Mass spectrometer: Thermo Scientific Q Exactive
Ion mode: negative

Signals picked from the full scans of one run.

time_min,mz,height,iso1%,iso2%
13.55,119.035,1.3e5,-,-
13.55,232.014,1.0e5,-,-
13.55,147.030,5.2e4,-,-
13.55,94.030,5.1e4,-,-
13.57,173.957,8.4e4,-,-
13.57,116.035,6.4e4,-,-
13.57,216.036,6.0e4,-,-
13.57,286.102,4.7e4,-,-
13.60,334.177,1.5e5,18,-
13.60,127.051,9.8e4,-,-
13.60,156.028,6.5e4,-,-
13.60,110.036,5.0e4,-,-
13.60,227.065,4.2e4,-,-
13.60,190.003,4.1e4,-,-
13.60,197.994,4.0e4,-,-
13.62,272.108,3.1e5,-,-
13.62,155.975,8.4e4,-,-
13.62,355.978,7.1e4,-,-
13.62,472.207,5.3e4,-,-
13.62,114.975,4.7e4,-,-
13.64,128.035,2.2e5,-,-
13.64,102.056,2.1e5,-,-
13.64,100.004,7.1e4,-,-
13.64,168.028,4.1e4,-,-
13.67,245.075,3.4e5,10,-
13.67,217.976,1.8e5,-,-
13.67,242.097,1.6e5,-,-
13.67,285.001,1.3e5,-,-
13.67,173.986,1.2e5,-,-
13.67,261.040,6.1e4,-,-
13.67,321.061,5.9e4,-,-
13.67,161.994,5.7e4,-,-
13.67,305.084,4.1e4,-,-
13.69,320.047,3.0e5,9,-
13.69,290.119,2.2e5,-,-
13.69,189.013,2.0e5,-,-
13.69,462.114,1.6e5,-,-
13.69,100.933,1.5e5,-,-
13.69,279.000,8.5e4,-,-
13.69,458.191,8.4e4,-,-
13.69,238.949,6.5e4,-,-
13.69,389.126,6.0e4,-,-
13.69,200.023,4.3e4,-,-
13.69,102.038,4.1e4,-,-
13.72,416.144,4.4e5,-,-
13.72,202.003,1.8e5,-,-
13.72,116.921,1.3e5,-,-
13.72,96.969,1.0e5,-,-
13.72,197.567,7.6e4,-,-
13.72,159.023,6.5e4,-,-
13.72,97.931,6.2e4,-,-
13.72,415.141,6.1e4,-,-
13.72,307.046,5.5e4,-,-
13.72,208.020,5.3e4,-,-
13.72,156.944,4.6e4,-,-
13.72,238.957,4.1e4,-,-
13.74,186.038,3.3e5,-,-
13.74,116.888,2.1e5,-,-
13.74,316.116,1.1e5,-,-
13.74,134.844,8.9e4,-,-
13.74,144.027,6.1e4,-,-
13.76,231.059,3.4e5,-,-
13.76,262.024,1.9e5,-,-
13.76,159.970,1.7e5,-,-
13.76,203.960,1.3e5,-,-
13.76,118.932,1.1e5,-,-
13.76,174.934,5.1e4,-,-
13.76,291.068,4.9e4,-,-
13.79,104.069,1.9e5,-,-
13.79,116.968,1.9e5,-,-
13.79,194.992,1.7e5,-,-
13.79,134.944,9.5e4,-,-
13.79,141.070,7.8e4,-,-
13.79,141.960,7.8e4,-,-
13.79,186.026,7.5e4,-,-
13.79,247.024,7.4e4,-,-
13.79,217.104,7.0e4,-,-
13.79,356.977,6.9e4,-,-
13.79,214.048,6.7e4,-,-
13.79,177.903,6.3e4,-,-
13.79,105.032,4.3e4,-,-
13.81,237.953,4.5e5,-,-
13.81,314.930,3.8e5,16,9
13.81,77.015,1.7e5,-,-
13.81,234.958,1.5e5,-,-
13.81,194.820,1.2e5,-,-
13.81,159.992,1.1e5,-,-
13.81,85.999,9.4e4,-,-
13.81,246.047,8.3e4,-,-
13.81,344.027,7.3e4,-,-
13.81,471.084,7.2e4,-,-
13.81,284.006,6.0e4,-,-
13.81,140.964,5.1e4,-,-
13.83,273.883,3.5e5,-,-
13.83,196.902,3.0e5,-,-
13.83,132.923,1.8e5,-,-
13.83,350.860,1.2e5,-,-
13.83,284.919,9.6e4,-,-
13.83,193.910,9.5e4,-,-
13.83,113.926,6.8e4,-,-
13.86,118.927,3.6e5,-,-
13.86,161.913,2.3e5,-,-
13.86,223.984,1.6e5,-,-
13.86,176.895,1.1e5,-,-
13.86,100.926,1.0e5,-,-
13.86,270.888,9.6e4,-,-
13.86,316.890,5.4e4,-,-
13.86,110.036,5.1e4,-,-
13.86,74.988,4.8e4,-,-
13.88,214.859,1.1e5,-,-
13.88,138.890,6.9e4,-,-
13.88,276.931,5.6e4,-,-
13.88,216.902,5.4e4,-,-
13.88,75.029,4.4e4,-,-
13.90,143.915,3.9e5,-,-
13.90,132.900,3.5e5,-,-
13.90,314.877,2.7e5,-,-
13.90,198.881,2.5e5,-,-
13.90,92.975,2.2e5,-,-
13.90,88.988,2.1e5,-,-
13.90,178.950,2.1e5,-,-
13.90,274.862,1.7e5,-,-
13.90,176.933,1.6e5,-,-
13.90,336.858,1.4e5,-,-
13.90,314.864,1.4e5,-,-
13.90,157.087,1.1e5,-,-
13.90,450.791,8.9e4,-,-
13.90,227.830,6.2e4,-,-
13.90,171.910,5.8e4,-,-
13.90,276.917,5.5e4,-,-
13.90,251.867,5.2e4,-,-
13.90,198.927,5.2e4,-,-
13.90,434.813,4.8e4,-,-
13.90,144.915,4.8e4,-,-
13.90,203.029,4.7e4,-,-
13.90,180.890,4.6e4,-,-
13.90,318.149,4.2e4,-,-
13.90,256.852,4.0e4,-,-
13.93,257.845,4.4e5,-,-
13.93,254.949,4.2e5,-,-
13.93,79.957,3.4e5,-,-
13.93,254.894,3.3e5,-,-
13.93,276.842,3.2e5,-,-
13.93,292.895,2.7e5,-,-
13.93,176.916,2.0e5,-,-
13.93,236.883,1.9e5,-,-
13.93,178.963,1.9e5,-,-
13.93,180.882,1.8e5,-,-
13.93,203.869,1.8e5,-,-
13.93,103.040,1.4e5,-,-
13.93,198.883,1.4e5,-,-
13.93,218.905,1.0e5,-,-
13.93,181.878,8.7e4,-,-
13.93,177.888,7.5e4,-,-
13.93,232.874,7.0e4,-,-
13.93,198.919,6.0e4,-,-
13.93,238.971,5.7e4,-,-
13.93,238.891,5.2e4,-,-
13.93,152.917,5.1e4,-,-
13.95,118.942,1.9e5,-,-
13.95,77.015,1.7e5,-,-
13.95,134.945,9.5e4,-,-
13.95,131.071,6.2e4,-,-
13.95,156.998,5.7e4,-,-
13.97,129.055,4.2e5,-,-
13.97,320.827,2.6e5,-,-
13.97,318.826,1.7e5,-,-
13.97,314.829,1.7e5,-,-
13.97,116.969,1.7e5,-,-
13.97,317.828,1.6e5,-,-
13.97,166.014,1.4e5,-,-
13.97,451.116,1.4e5,-,-
13.97,316.827,1.1e5,-,-
13.97,319.828,1.0e5,-,-
13.97,322.829,9.1e4,-,-
13.97,127.040,4.7e4,-,-
13.97,75.029,4.7e4,-,-
14.00,273.883,3.7e5,-,-
14.00,218.942,3.5e5,-,-
14.00,314.930,3.2e5,-,-
14.00,237.952,2.8e5,-,-
14.00,133.014,2.5e5,-,-
14.00,240.870,2.0e5,-,-
14.00,116.888,1.5e5,-,-
14.00,238.870,1.5e5,-,-
14.00,134.845,9.4e4,-,-
14.00,350.172,4.5e4,-,-
14.02,134.916,1.4e5,-,-
14.04,194.937,2.7e5,-,-
14.04,290.119,2.4e5,-,-
14.04,247.033,1.9e5,-,-
14.04,162.893,1.8e5,-,-
14.04,304.134,1.1e5,-,-
14.04,156.895,1.0e5,-,-
14.04,164.895,8.8e4,-,-
14.07,284.098,3.8e5,11,-
14.07,298.114,2.9e5,-,-
14.07,204.986,2.5e5,-,-
14.07,261.049,1.9e5,-,-
14.07,219.002,1.3e5,-,-
14.07,159.893,1.2e5,-,-
14.07,160.892,1.1e5,-,-
14.07,278.981,8.4e4,-,-
14.07,161.894,6.7e4,-,-
14.07,204.904,5.6e4,-,-
14.07,242.052,4.8e4,-,-
14.07,275.065,4.3e4,-,-
14.07,215.033,4.1e4,-,-
14.09,161.045,2.6e5,-,-
14.09,286.177,1.9e5,-,-
14.09,232.893,9.9e4,-,-
14.09,156.967,6.6e4,-,-
14.09,125.024,5.5e4,-,-
14.09,201.904,4.3e4,-,-
14.09,117.938,4.3e4,-,-
14.12,248.973,7.5e4,-,-
14.12,277.033,6.2e4,-,-
14.12,337.054,5.9e4,-,-
14.12,202.903,5.0e4,-,-
14.12,198.905,4.8e4,-,-
14.12,195.051,4.1e4,-,-
14.14,272.969,1.2e5,-,-
14.14,330.870,1.2e5,-,-
14.14,412.957,1.0e5,-,-
14.14,238.859,1.0e5,34,-
14.14,239.968,6.7e4,-,-
14.14,375.009,5.2e4,-,-
14.14,299.989,4.9e4,-,-
14.14,324.133,4.3e4,-,-
14.16,212.957,4.2e5,-,-
14.16,216.028,3.4e5,-,-
14.16,192.957,2.9e5,-,-
14.16,350.869,2.7e5,-,-
14.16,314.980,2.6e5,-,-
14.16,334.838,2.5e5,-,-
14.16,490.856,2.4e5,-,-
14.16,394.859,2.0e5,-,-
14.16,198.897,1.5e5,-,-
14.16,492.835,1.4e5,-,-
14.16,116.959,1.4e5,-,-
14.16,174.934,1.3e5,-,-
14.16,506.887,1.3e5,-,-
14.16,290.934,1.3e5,-,-
14.16,299.002,1.2e5,-,-
14.16,143.970,1.1e5,-,-
14.16,432.815,1.1e5,-,-
14.16,328.890,1.0e5,-,-
14.16,550.877,1.0e5,-,-
14.16,388.911,9.0e4,-,-
14.16,203.991,8.7e4,-,-
14.16,172.001,8.6e4,-,-
14.16,492.854,8.3e4,-,-
14.16,590.813,7.8e4,-,-
14.16,116.978,7.3e4,-,-
14.16,396.838,7.2e4,-,-
14.16,336.817,6.6e4,-,-
14.16,298.880,6.4e4,-,-
14.16,370.946,6.0e4,-,-
14.16,337.945,5.9e4,-,-
14.16,139.975,5.8e4,-,-
14.16,548.898,5.4e4,-,-
14.16,494.815,5.3e4,-,-
14.16,230.913,5.1e4,-,-
14.16,590.831,5.0e4,-,-
14.16,396.979,4.8e4,-,-
14.16,356.922,4.7e4,-,-
14.16,648.854,4.6e4,-,-
14.16,356.903,4.6e4,-,-
14.16,428.846,4.4e4,-,-
14.16,258.945,4.3e4,-,-
14.16,130.060,4.3e4,-,-
14.16,95.985,4.0e4,-,-
14.19,450.921,3.7e5,10,30
14.19,132.946,3.1e5,-,-
14.19,256.947,2.6e5,-,-
14.19,296.882,2.5e5,-,-
14.19,354.924,2.0e5,-,-
14.19,452.901,1.9e5,-,-
14.19,159.938,1.7e5,-,-
14.19,171.957,9.9e4,-,-
14.19,588.833,9.8e4,-,-
14.19,157.930,9.6e4,-,-
14.19,407.089,9.4e4,-,-
14.19,134.943,8.5e4,-,-
14.19,159.965,8.2e4,-,-
14.19,336.971,7.7e4,-,-
14.19,280.043,7.5e4,-,-
14.19,336.836,7.1e4,-,-
14.19,448.846,7.0e4,-,-
14.19,454.898,6.7e4,-,-
14.19,97.977,6.3e4,-,-
14.19,214.955,6.2e4,-,-
14.19,396.857,5.9e4,-,-
14.19,686.810,5.8e4,-,-
14.19,434.794,5.6e4,-,-
14.19,508.885,5.1e4,-,-
14.19,376.906,4.1e4,-,-
14.19,317.999,4.1e4,-,-
14.21,511.146,2.9e5,-,-
14.21,609.123,1.2e5,-,-
14.21,229.093,1.1e5,-,-
14.21,128.045,7.3e4,-,-
14.21,214.905,6.7e4,-,-
14.21,549.102,5.8e4,-,-
14.21,450.122,4.9e4,-,-
14.21,160.001,4.4e4,-,-
14.21,142.944,4.2e4,-,-
14.21,494.834,4.1e4,-,-
14.23,451.126,2.5e5,-,-
14.23,352.145,1.9e5,-,-
14.23,412.167,1.5e5,-,-
14.23,137.035,7.0e4,-,-
14.23,216.994,6.4e4,-,-
14.23,335.138,6.1e4,-,-
14.23,116.035,5.6e4,-,-
14.23,510.143,5.3e4,-,-
14.23,292.827,5.2e4,-,-
14.23,376.928,4.6e4,-,-
14.26,458.191,1.5e5,-,-
14.26,374.949,1.4e5,-,-
14.26,472.207,1.0e5,-,-
14.26,416.144,8.8e4,-,-
14.26,114.975,5.6e4,-,-
14.26,123.946,4.7e4,-,-
14.26,104.069,4.4e4,-,-
14.30,508.218,4.5e4,-,-
14.33,160.949,2.4e5,-,-
14.35,120.012,9.9e4,-,-
14.35,132.900,5.5e4,-,-
14.35,137.892,4.1e4,-,-
14.38,136.891,3.3e5,-,-
14.38,155.065,2.4e5,-,-
14.38,76.970,1.9e5,-,-
14.38,270.935,4.1e4,-,-
14.40,135.894,1.3e5,-,-
14.40,114.897,5.5e4,-,-
14.40,154.001,5.2e4,-,-
14.40,94.951,4.2e4,-,-
14.42,93.046,1.2e5,-,-
14.42,110.072,7.5e4,-,-
14.42,148.906,6.8e4,-,-
14.42,121.014,5.5e4,-,-
14.45,96.977,8.2e4,-,-
14.45,255.013,5.9e4,-,-
14.45,114.976,4.7e4,-,-
14.45,155.059,4.5e4,-,-
14.45,161.944,4.3e4,-,-
14.47,158.995,1.9e5,-,-
14.47,162.939,1.4e5,-,-
14.47,318.864,4.2e4,-,-
14.50,96.969,1.3e5,-,-
14.50,95.980,1.3e5,-,-
14.50,236.918,8.2e4,-,-
14.50,220.887,7.7e4,-,-
14.50,138.970,4.4e4,-,-
14.52,189.013,1.5e5,-,-
14.52,278.929,1.1e5,-,-
14.52,365.051,1.0e5,-,-
14.52,239.039,9.6e4,-,-
14.52,271.998,7.7e4,-,-
14.52,203.028,6.3e4,-,-
14.52,121.013,6.0e4,-,-
14.52,302.890,5.3e4,-,-
14.52,248.071,5.0e4,-,-
14.54,220.944,1.6e5,-,-
14.54,144.975,1.0e5,-,-
14.54,188.905,6.8e4,-,-
14.54,126.859,5.2e4,-,-
14.57,262.955,4.4e5,-,-
14.57,196.983,2.0e5,-,-
14.57,100.985,1.5e5,-,-
14.57,118.927,1.3e5,-,-
14.57,162.960,9.8e4,-,-
14.57,141.034,9.7e4,-,-
14.57,256.995,9.3e4,-,-
14.57,141.040,8.3e4,-,-
14.57,286.916,8.1e4,-,-
14.57,188.939,6.5e4,-,-
14.57,134.973,5.5e4,-,-
14.57,157.005,5.4e4,-,-
14.57,368.919,5.0e4,-,-
14.57,132.867,4.7e4,-,-
14.57,122.024,4.2e4,-,-
14.59,96.976,4.4e5,-,-
14.59,344.958,2.6e5,-,-
14.59,195.905,2.4e5,-,-
14.59,101.981,2.3e5,-,-
14.59,232.979,2.1e5,-,-
14.59,258.986,2.0e5,-,-
14.59,270.003,1.8e5,-,-
14.59,270.942,1.6e5,-,-
14.59,159.939,1.4e5,-,-
14.59,106.041,1.3e5,-,-
14.59,302.947,1.1e5,-,-
14.59,173.957,1.0e5,-,-
14.59,300.991,7.3e4,-,-
14.59,156.944,7.2e4,-,-
14.59,310.935,5.6e4,-,-
14.59,293.999,5.6e4,-,-
14.59,392.937,5.1e4,-,-
